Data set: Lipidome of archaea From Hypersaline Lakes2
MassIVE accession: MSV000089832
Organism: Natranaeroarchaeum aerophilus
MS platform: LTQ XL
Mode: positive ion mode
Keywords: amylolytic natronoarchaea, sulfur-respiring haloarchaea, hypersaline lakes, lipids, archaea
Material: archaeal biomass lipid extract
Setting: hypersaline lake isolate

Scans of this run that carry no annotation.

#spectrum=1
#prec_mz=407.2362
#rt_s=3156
ion at 360.2160, 100
ion at 361.2317, 25
END

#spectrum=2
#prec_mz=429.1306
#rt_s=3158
ion at 234.8492, 20
ion at 336.0746, 7
ion at 338.1838, 14
ion at 356.1152, 7
ion at 366.0060, 5
ion at 382.1521, 10
ion at 383.8911, 100
ion at 385.0487, 21
ion at 409.0021, 4
ion at 411.1512, 9
ion at 411.9366, 12
END

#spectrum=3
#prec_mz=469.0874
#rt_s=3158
ion at 249.0144, 19
ion at 283.1234, 8
ion at 338.1268, 8
ion at 383.4238, 10
ion at 384.0569, 100
ion at 385.0856, 18
ion at 422.0583, 14
ion at 422.9515, 12
ion at 430.9589, 8
ion at 433.0745, 8
ion at 449.0178, 27
ion at 450.0987, 19
ion at 451.0856, 46
ion at 452.0331, 14
ion at 453.0214, 11
ion at 458.6886, 28
ion at 459.7449, 8
ion at 467.0737, 28
END

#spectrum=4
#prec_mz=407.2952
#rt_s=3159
ion at 360.1339, 100
ion at 361.1926, 25
END

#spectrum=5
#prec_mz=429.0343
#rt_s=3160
ion at 235.0514, 19
ion at 336.1651, 6
ion at 338.1938, 12
ion at 356.1407, 7
ion at 366.1162, 4
ion at 382.1728, 8
ion at 383.9965, 100
ion at 385.1252, 17
ion at 408.9601, 5
ion at 410.9854, 8
ion at 411.9352, 13
END

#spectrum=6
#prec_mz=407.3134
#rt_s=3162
ion at 360.1660, 100
ion at 361.1971, 27
END

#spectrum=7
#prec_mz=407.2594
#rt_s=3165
ion at 360.2087, 100
ion at 361.1761, 24
END

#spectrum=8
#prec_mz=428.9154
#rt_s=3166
ion at 234.9453, 16
ion at 336.0658, 6
ion at 338.2279, 13
ion at 356.1333, 6
ion at 366.0747, 4
ion at 382.0447, 10
ion at 383.9954, 100
ion at 385.0014, 14
ion at 408.9572, 5
ion at 411.0519, 6
ion at 411.8368, 12
END

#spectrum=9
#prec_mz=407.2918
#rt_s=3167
ion at 360.1549, 100
ion at 361.1751, 27
END

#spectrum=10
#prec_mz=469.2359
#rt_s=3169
ion at 249.0230, 19
ion at 283.0044, 7
ion at 338.2469, 9
ion at 384.0333, 100
ion at 385.1971, 20
ion at 409.0422, 6
ion at 421.2495, 5
ion at 422.3345, 15
ion at 424.0090, 6
ion at 430.7357, 6
ion at 433.2073, 7
ion at 448.9730, 23
ion at 450.1573, 15
ion at 451.0622, 55
ion at 451.9449, 21
ion at 453.0564, 14
ion at 458.7850, 22
ion at 467.0638, 22
END

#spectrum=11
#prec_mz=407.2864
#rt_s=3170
ion at 360.1499, 100
ion at 361.0937, 26
END

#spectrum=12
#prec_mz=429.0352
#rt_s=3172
ion at 234.9941, 16
ion at 336.1976, 5
ion at 338.2514, 15
ion at 356.1176, 7
ion at 366.1199, 4
ion at 382.0354, 9
ion at 383.9881, 100
ion at 384.9836, 18
ion at 408.9247, 4
ion at 411.0959, 7
ion at 411.8684, 12
END

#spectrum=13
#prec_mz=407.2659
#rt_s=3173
ion at 360.2113, 100
ion at 361.1541, 22
ion at 362.1292, 4
END

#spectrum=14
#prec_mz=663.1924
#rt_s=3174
ion at 551.0400, 17
ion at 607.0672, 100
ion at 608.2083, 16
END

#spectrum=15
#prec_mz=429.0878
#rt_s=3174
ion at 235.0078, 15
ion at 336.2973, 6
ion at 338.1944, 14
ion at 356.0774, 6
ion at 382.0840, 8
ion at 383.1633, 6
ion at 384.1109, 100
ion at 385.1708, 16
ion at 411.0592, 10
ion at 411.9708, 11
END

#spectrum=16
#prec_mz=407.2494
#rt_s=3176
ion at 360.1703, 100
ion at 361.1357, 26
END

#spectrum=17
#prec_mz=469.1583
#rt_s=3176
ion at 248.9550, 17
ion at 283.0800, 10
ion at 338.2958, 8
ion at 384.0388, 100
ion at 385.1496, 14
ion at 409.0154, 4
ion at 422.0546, 16
ion at 422.9211, 8
ion at 423.9503, 4
ion at 432.0348, 4
ion at 433.0364, 5
ion at 449.0631, 22
ion at 450.4919, 20
ion at 451.1389, 38
ion at 451.9952, 17
ion at 453.0020, 13
ion at 458.7354, 14
ion at 467.1031, 21
END

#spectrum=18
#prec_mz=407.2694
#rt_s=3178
ion at 360.1148, 100
ion at 361.1986, 27
END

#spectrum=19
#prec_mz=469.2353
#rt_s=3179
ion at 248.9776, 19
ion at 283.0173, 5
ion at 338.1623, 7
ion at 384.0237, 100
ion at 385.1505, 24
ion at 407.0924, 5
ion at 415.2666, 6
ion at 422.2083, 14
ion at 423.0768, 6
ion at 424.9890, 5
ion at 432.9494, 6
ion at 449.0296, 26
ion at 450.2962, 25
ion at 451.1245, 59
ion at 452.0014, 21
ion at 453.0025, 21
ion at 459.7744, 6
ion at 467.1139, 26
END

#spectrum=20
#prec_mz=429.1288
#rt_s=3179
ion at 234.9680, 15
ion at 336.1841, 5
ion at 338.2062, 14
ion at 356.1969, 5
ion at 382.0324, 11
ion at 383.9964, 100
ion at 384.9785, 19
ion at 408.9655, 4
ion at 411.0298, 7
ion at 411.7956, 12
END

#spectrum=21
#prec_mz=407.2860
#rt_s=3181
ion at 360.1085, 100
ion at 361.1663, 31
ion at 407.2896, 5
END

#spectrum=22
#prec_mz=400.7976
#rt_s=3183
ion at 308.1782, 10
ion at 338.2605, 14
ion at 339.0892, 13
ion at 339.8441, 11
ion at 340.9765, 11
ion at 353.0355, 22
ion at 354.0130, 34
ion at 354.9996, 21
ion at 356.0227, 100
ion at 357.0197, 12
ion at 364.9942, 10
ion at 381.0001, 30
ion at 382.1615, 38
ion at 383.0363, 80
ion at 384.1186, 50
ion at 385.0256, 44
ion at 392.8129, 10
ion at 399.0819, 14
END

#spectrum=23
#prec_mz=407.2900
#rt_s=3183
ion at 360.1193, 100
ion at 361.1814, 28
ion at 407.2851, 5
END

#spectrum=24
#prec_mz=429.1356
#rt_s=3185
ion at 234.9812, 15
ion at 336.1680, 5
ion at 338.2108, 12
ion at 356.0529, 7
ion at 382.0717, 10
ion at 384.0191, 100
ion at 385.0260, 21
ion at 411.0294, 6
ion at 411.8542, 13
END

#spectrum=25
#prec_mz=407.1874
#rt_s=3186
ion at 360.1428, 100
ion at 361.2072, 26
END

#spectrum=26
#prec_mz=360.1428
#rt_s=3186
ion at 290.9246, 28
ion at 330.8008, 22
ion at 339.9603, 8
ion at 342.7758, 100
END

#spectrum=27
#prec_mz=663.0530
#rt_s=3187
ion at 551.1241, 19
ion at 607.1061, 100
ion at 608.2441, 10
END

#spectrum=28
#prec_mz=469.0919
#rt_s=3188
ion at 249.0000, 23
ion at 283.1124, 9
ion at 338.3241, 9
ion at 384.0458, 100
ion at 385.1189, 27
ion at 407.2043, 9
ion at 422.0463, 13
ion at 422.9287, 15
ion at 423.9578, 5
ion at 431.0353, 6
ion at 432.8416, 15
ion at 449.0259, 19
ion at 450.0851, 19
ion at 451.0428, 57
ion at 452.1677, 18
ion at 452.9460, 9
ion at 458.5580, 11
ion at 466.9719, 31
END

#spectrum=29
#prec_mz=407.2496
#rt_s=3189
ion at 360.1497, 100
ion at 361.1236, 25
END

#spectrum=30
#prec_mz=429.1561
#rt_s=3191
ion at 235.0241, 13
ion at 336.2148, 5
ion at 338.2049, 15
ion at 356.1612, 5
ion at 381.8955, 10
ion at 384.0038, 100
ion at 384.9975, 19
ion at 411.1066, 9
ion at 411.8504, 11
END

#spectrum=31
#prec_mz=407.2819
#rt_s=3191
ion at 360.1441, 100
ion at 361.1310, 29
END

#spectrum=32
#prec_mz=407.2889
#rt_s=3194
ion at 360.1686, 100
ion at 361.1016, 25
END

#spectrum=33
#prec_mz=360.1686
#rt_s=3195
ion at 210.0998, 75
ion at 262.9519, 100
ion at 287.1710, 35
ion at 304.1555, 65
ion at 314.6632, 64
END

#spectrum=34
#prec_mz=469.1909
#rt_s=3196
ion at 248.9401, 21
ion at 282.9730, 6
ion at 338.2000, 7
ion at 383.9948, 100
ion at 385.0785, 15
ion at 407.1134, 6
ion at 409.0970, 6
ion at 422.0305, 16
ion at 423.1015, 10
ion at 433.0507, 5
ion at 448.8735, 13
ion at 450.0901, 22
ion at 451.0899, 47
ion at 451.9879, 15
ion at 453.0795, 11
ion at 458.6767, 13
ion at 459.8981, 6
ion at 467.0785, 22
END

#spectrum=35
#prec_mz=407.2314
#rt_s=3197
ion at 360.1401, 100
ion at 361.1143, 27
END

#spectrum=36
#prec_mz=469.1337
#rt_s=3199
ion at 248.9641, 11
ion at 283.0798, 8
ion at 338.2712, 7
ion at 384.0063, 100
ion at 385.1584, 19
ion at 408.2097, 5
ion at 422.3895, 9
ion at 423.2234, 9
ion at 424.1842, 5
ion at 430.8263, 6
ion at 433.0385, 12
ion at 449.0536, 16
ion at 450.2733, 23
ion at 451.1402, 44
ion at 452.0472, 16
ion at 453.0130, 12
ion at 459.7388, 6
ion at 467.0694, 20
END

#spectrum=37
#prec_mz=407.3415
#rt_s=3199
ion at 360.1688, 100
ion at 361.2096, 28
END

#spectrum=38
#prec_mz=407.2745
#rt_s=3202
ion at 360.1181, 100
ion at 361.2199, 28
END

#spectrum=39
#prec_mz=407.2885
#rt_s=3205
ion at 360.1553, 100
ion at 361.2157, 25
ion at 362.1791, 4
END

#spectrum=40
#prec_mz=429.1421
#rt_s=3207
ion at 234.9568, 12
ion at 336.2155, 6
ion at 338.1127, 12
ion at 355.9408, 6
ion at 382.1060, 8
ion at 383.1700, 5
ion at 384.0806, 100
ion at 385.0385, 20
ion at 409.0026, 4
ion at 411.0471, 8
ion at 411.9605, 12
END

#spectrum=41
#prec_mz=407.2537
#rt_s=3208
ion at 360.1281, 100
ion at 361.1682, 25
END

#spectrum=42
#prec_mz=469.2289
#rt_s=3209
ion at 248.9612, 15
ion at 338.2052, 12
ion at 384.0070, 100
ion at 385.0695, 27
ion at 407.0161, 8
ion at 422.1515, 21
ion at 423.0720, 8
ion at 424.9954, 6
ion at 431.0494, 6
ion at 433.0733, 6
ion at 435.1758, 6
ion at 448.9936, 24
ion at 450.2032, 22
ion at 451.1157, 51
ion at 452.1044, 26
ion at 453.1723, 13
ion at 458.7481, 18
ion at 467.1253, 30
END

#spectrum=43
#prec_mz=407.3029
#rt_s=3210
ion at 360.1454, 100
ion at 361.2104, 25
END

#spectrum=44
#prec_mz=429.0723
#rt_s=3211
ion at 234.9240, 11
ion at 336.2648, 5
ion at 338.1993, 14
ion at 356.1594, 6
ion at 382.0043, 10
ion at 383.9473, 100
ion at 385.0242, 21
ion at 408.9950, 5
ion at 411.0724, 9
ion at 411.9504, 10
END

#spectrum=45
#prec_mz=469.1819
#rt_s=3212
ion at 249.0369, 19
ion at 283.0316, 8
ion at 338.2302, 8
ion at 383.9348, 100
ion at 385.0825, 18
ion at 415.0570, 7
ion at 420.9193, 6
ion at 421.9968, 12
ion at 423.0289, 7
ion at 430.9883, 6
ion at 449.0124, 33
ion at 450.2583, 21
ion at 451.0467, 59
ion at 452.0112, 14
ion at 453.0235, 14
ion at 458.7035, 15
ion at 460.8882, 9
ion at 467.0126, 34
END

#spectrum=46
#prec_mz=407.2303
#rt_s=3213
ion at 360.1498, 100
ion at 361.1814, 25
END

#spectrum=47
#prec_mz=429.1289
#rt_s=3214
ion at 235.0106, 11
ion at 336.2231, 5
ion at 338.1898, 14
ion at 356.0889, 5
ion at 382.0394, 9
ion at 384.0095, 100
ion at 384.9857, 18
ion at 411.0164, 6
ion at 411.8919, 12
END

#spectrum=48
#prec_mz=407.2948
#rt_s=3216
ion at 360.1871, 100
ion at 361.2131, 27
END

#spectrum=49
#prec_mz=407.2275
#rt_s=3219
ion at 360.1526, 100
ion at 361.2097, 24
ion at 407.2307, 5
END

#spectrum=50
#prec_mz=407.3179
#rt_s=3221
ion at 360.1393, 100
ion at 361.1426, 29
END

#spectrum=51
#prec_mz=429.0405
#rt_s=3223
ion at 235.0111, 11
ion at 336.1115, 6
ion at 338.1997, 16
ion at 355.9946, 7
ion at 366.0603, 4
ion at 382.1198, 9
ion at 384.1039, 100
ion at 385.1720, 16
ion at 408.9573, 5
ion at 411.1651, 9
ion at 411.9901, 9
END

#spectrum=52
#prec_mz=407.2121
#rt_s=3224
ion at 360.0970, 100
ion at 361.1565, 29
END

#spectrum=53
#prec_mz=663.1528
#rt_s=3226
ion at 551.0655, 18
ion at 607.0963, 100
ion at 608.1209, 11
END

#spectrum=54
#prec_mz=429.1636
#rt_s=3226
ion at 235.0354, 10
ion at 336.1109, 5
ion at 338.2768, 12
ion at 355.9872, 6
ion at 382.1258, 9
ion at 383.9547, 100
ion at 385.0485, 20
ion at 409.0937, 5
ion at 411.1761, 7
ion at 411.9596, 11
END

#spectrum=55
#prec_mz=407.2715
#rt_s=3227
ion at 360.0753, 100
ion at 361.1214, 29
END

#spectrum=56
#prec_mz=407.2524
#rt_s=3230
ion at 360.1609, 100
ion at 361.1211, 24
END

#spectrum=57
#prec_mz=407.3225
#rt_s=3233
ion at 360.0802, 100
ion at 361.1693, 26
END

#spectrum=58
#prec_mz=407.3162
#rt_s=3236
ion at 360.2201, 100
ion at 361.1504, 23
END

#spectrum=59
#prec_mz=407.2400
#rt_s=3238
ion at 360.1750, 100
ion at 361.2074, 24
END

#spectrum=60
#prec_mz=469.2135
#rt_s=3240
ion at 249.0670, 17
ion at 282.9919, 6
ion at 338.2430, 10
ion at 384.0404, 100
ion at 385.1166, 24
ion at 422.0365, 13
ion at 423.0130, 11
ion at 423.9311, 5
ion at 430.9099, 8
ion at 432.9811, 8
ion at 434.9284, 4
ion at 448.9029, 21
ion at 450.1703, 10
ion at 451.0666, 53
ion at 452.1505, 19
ion at 452.9584, 15
ion at 466.9032, 25
END

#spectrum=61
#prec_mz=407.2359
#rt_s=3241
ion at 360.1460, 100
ion at 361.1281, 26
END

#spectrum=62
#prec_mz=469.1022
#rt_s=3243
ion at 234.9872, 8
ion at 249.0134, 16
ion at 283.0929, 16
ion at 288.8304, 6
ion at 338.1845, 9
ion at 383.9698, 100
ion at 385.1327, 39
ion at 409.1324, 10
ion at 422.1086, 25
ion at 422.9594, 12
ion at 423.8039, 6
ion at 449.0291, 31
ion at 450.2498, 33
ion at 451.1777, 69
ion at 452.1164, 19
ion at 452.9075, 17
ion at 459.2055, 6
ion at 467.0926, 36
END

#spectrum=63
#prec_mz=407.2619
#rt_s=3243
ion at 360.1669, 100
ion at 361.1512, 26
END

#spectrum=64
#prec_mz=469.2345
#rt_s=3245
ion at 248.9819, 14
ion at 282.9881, 8
ion at 338.2043, 7
ion at 384.0298, 100
ion at 385.1566, 21
ion at 409.9618, 4
ion at 422.0934, 11
ion at 422.9036, 10
ion at 431.8822, 4
ion at 432.9709, 7
ion at 449.0527, 20
ion at 450.2800, 18
ion at 451.0242, 43
ion at 452.0755, 18
ion at 453.1612, 16
ion at 458.7943, 10
ion at 467.2458, 28
END

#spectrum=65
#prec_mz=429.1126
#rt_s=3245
ion at 234.9500, 8
ion at 336.2108, 5
ion at 338.1518, 13
ion at 356.0427, 4
ion at 382.0613, 8
ion at 384.0147, 100
ion at 385.0473, 19
ion at 411.0519, 6
ion at 411.8997, 10
END

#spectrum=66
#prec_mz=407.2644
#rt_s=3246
ion at 360.1025, 100
ion at 361.1430, 25
END

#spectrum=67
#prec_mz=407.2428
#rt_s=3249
ion at 360.1566, 100
ion at 361.1150, 23
END

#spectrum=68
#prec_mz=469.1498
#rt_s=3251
ion at 235.1024, 5
ion at 249.0829, 11
ion at 283.0152, 6
ion at 338.3769, 9
ion at 383.9786, 100
ion at 385.0843, 17
ion at 420.8600, 7
ion at 422.0034, 10
ion at 422.9311, 12
ion at 430.9845, 7
ion at 432.9847, 8
ion at 448.9703, 18
ion at 450.0851, 16
ion at 451.0369, 52
ion at 452.0514, 14
ion at 453.0822, 12
ion at 461.4227, 5
ion at 467.0575, 27
END

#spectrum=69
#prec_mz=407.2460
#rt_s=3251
ion at 360.1282, 100
ion at 361.1084, 28
ion at 362.2231, 5
END

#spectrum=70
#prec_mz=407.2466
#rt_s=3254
ion at 360.1065, 100
ion at 361.1067, 29
END

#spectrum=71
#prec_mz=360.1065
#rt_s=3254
ion at 264.1620, 21
ion at 304.3200, 27
ion at 343.8500, 100
END

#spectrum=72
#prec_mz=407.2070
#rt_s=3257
ion at 360.1193, 100
ion at 361.1574, 26
END

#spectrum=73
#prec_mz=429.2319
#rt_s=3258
ion at 234.9508, 8
ion at 336.1433, 5
ion at 338.2061, 12
ion at 382.0667, 7
ion at 383.9691, 100
ion at 385.0687, 20
ion at 411.0491, 6
ion at 411.7976, 12
END

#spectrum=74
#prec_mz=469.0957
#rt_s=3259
ion at 234.9819, 8
ion at 249.0378, 15
ion at 283.0193, 5
ion at 338.3230, 7
ion at 383.9934, 100
ion at 385.0627, 26
ion at 422.0628, 14
ion at 422.9143, 14
ion at 423.9014, 7
ion at 430.8701, 7
ion at 432.9474, 7
ion at 449.0626, 22
ion at 450.0583, 13
ion at 451.0484, 64
ion at 452.0124, 21
ion at 453.0733, 16
ion at 458.5316, 10
ion at 467.0113, 27
END
